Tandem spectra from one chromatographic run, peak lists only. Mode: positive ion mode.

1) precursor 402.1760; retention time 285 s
# Product m/z	INTENSITY
261.1122	303
275.1277	332
289.1071	390
293.1382	264
303.1222	558
307.1175	398
321.1329	662
331.1169	334
335.1122	267
339.1441	530
349.1280	712
349.1650	349
367.1386	999
385.1502	384

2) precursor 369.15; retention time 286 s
# Product m/z	INTENSITY
83.0493	974
173.0962	564
217.1225	598
227.1072	628
245.1169	656
259.1332	704
273.1122	646
287.1279	943
305.1383	999
333.1333	990
334.1334	591
351.1447	905
351.2266	728
369.1527	795

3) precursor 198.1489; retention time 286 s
# Product m/z	INTENSITY
85.0648	43
88.1122	91
108.0890	42
120.0892	38
124.0759	75
134.1050	42
138.0913	199
152.1065	81
152.1432	47
166.0864	136
170.1541	999
180.1102	52
180.1384	181
198.1488	457

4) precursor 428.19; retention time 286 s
# Product m/z	INTENSITY
287.1277	318
301.1429	299
315.1227	374
329.1383	520
333.1338	326
347.1119	278
347.1494	663
357.1330	326
365.1624	382
375.1440	692
393.1157	409
393.1551	999
411.1712	413
428.1928	327

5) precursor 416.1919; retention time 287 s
# Product m/z	INTENSITY
275.1296	347
289.1452	341
303.1244	505
317.1404	679
321.1354	441
335.1138	459
335.1512	815
345.1360	368
349.1310	399
353.1622	426
363.1463	956
381.1183	573
381.1574	999
399.1713	350

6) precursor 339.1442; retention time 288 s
# Product m/z	INTENSITY
173.0962	476
187.1118	462
215.1067	636
229.1228	467
233.1172	415
243.1018	458
257.1176	500
261.1112	896
275.1279	727
293.1387	458
303.1230	579
303.1593	437
321.1347	859
339.1459	999

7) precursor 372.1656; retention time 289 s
# Product m/z	INTENSITY
231.1015	285
245.1171	322
263.1279	250
273.1123	351
277.1071	291
291.1227	697
291.1587	237
309.1330	472
319.1174	591
319.1543	420
323.1130	246
337.1280	999
337.1648	443
355.1385	593

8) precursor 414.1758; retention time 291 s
# Product m/z	INTENSITY
89.0598	122
117.0547	999
287.1279	148
301.1066	111
315.1223	165
315.1588	126
319.1173	139
333.1333	276
351.1434	218
361.1276	266
361.1660	201
379.1389	419
379.1772	125
397.1479	228

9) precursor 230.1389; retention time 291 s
# Product m/z	INTENSITY
100.0758	602
101.0598	661
114.0915	52
130.0862	36
130.1232	12
132.1020	740
153.0916	12
167.1071	19
170.0274	13
174.1129	24
195.1017	15
198.0217	19
213.1121	18
230.1385	999

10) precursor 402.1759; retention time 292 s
# Product m/z	INTENSITY
261.1125	364
275.1280	296
289.1076	391
303.1228	577
307.1180	479
321.1338	785
331.1178	303
335.1129	306
339.1446	499
349.1288	704
349.1658	359
353.1227	366
367.1392	999
385.1477	367

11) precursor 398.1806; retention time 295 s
# Product m/z	INTENSITY
89.0598	94
99.0441	999
133.0862	69
271.1333	74
289.1437	71
299.1281	90
317.1390	168
335.1497	115
345.1341	176
345.1709	77
363.1448	268
363.1820	75
381.1555	196
398.1835	89

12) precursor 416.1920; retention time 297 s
# Product m/z	INTENSITY
220.1700	434
275.1288	386
303.1242	443
317.1401	497
321.1348	358
335.1130	434
335.1504	689
345.1351	460
349.1305	391
353.1244	363
363.1458	778
381.1177	445
381.1568	999
399.1708	331

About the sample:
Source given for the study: environmental samples
MS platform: Q Exactive
Preparation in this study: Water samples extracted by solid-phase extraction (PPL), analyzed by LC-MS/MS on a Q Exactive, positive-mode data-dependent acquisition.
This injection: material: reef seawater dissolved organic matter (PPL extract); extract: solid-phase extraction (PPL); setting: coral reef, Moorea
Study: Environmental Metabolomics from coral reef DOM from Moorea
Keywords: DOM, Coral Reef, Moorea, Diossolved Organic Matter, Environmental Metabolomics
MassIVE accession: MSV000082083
